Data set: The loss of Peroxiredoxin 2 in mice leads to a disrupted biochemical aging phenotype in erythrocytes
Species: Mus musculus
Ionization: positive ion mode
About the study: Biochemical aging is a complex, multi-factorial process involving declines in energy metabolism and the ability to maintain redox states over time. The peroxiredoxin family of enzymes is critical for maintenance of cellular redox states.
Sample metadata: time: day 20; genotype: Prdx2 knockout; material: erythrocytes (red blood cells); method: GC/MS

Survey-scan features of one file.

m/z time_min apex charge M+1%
222.1 17.14 9.1e4 - -
87.1 17.14 7.6e4 - -
357.1 17.14 7.2e4 - -
312.3 17.14 7.0e4 - -
428.7 17.14 6.6e4 - -
97.1 17.14 1.3e5 - -
162.9 17.14 1.1e5 1 21
203.3 17.14 8.4e4 - -
117.0 17.14 7.5e4 - -
205.8 17.15 2.7e5 - -
134.2 17.15 7.1e4 - -
329.2 17.15 6.3e4 - -
429.4 17.17 1.1e5 - -
210.1 17.17 1.1e5 - -
75.4 17.17 9.0e4 - -
239.1 17.17 6.8e4 - -
280.5 17.17 2.4e5 - -
176.7 17.17 9.4e4 - -
145.2 17.17 8.4e4 - -
416.1 17.17 7.7e4 - -
417.1 17.17 7.2e4 - -
95.6 17.17 1.6e5 - -
430.1 17.17 1.0e5 - -
356.2 17.17 9.7e4 - -
313.3 17.17 6.6e4 - -
202.8 17.17 6.3e4 - -
343.2 17.18 1.7e5 - -
249.2 17.18 1.1e5 - -
195.2 17.18 8.1e4 - -
295.2 17.18 7.5e4 - -
328.1 17.18 7.0e4 - -
117.2 17.18 6.5e4 - -
179.4 17.19 6.4e4 - -
96.8 17.19 1.1e5 - -
132.7 17.19 8.5e4 - -
414.9 17.19 7.6e4 - -
177.2 17.20 9.2e4 - -
329.1 17.20 6.5e4 - -
190.2 17.20 1.0e5 - -
279.7 17.20 8.2e4 - -
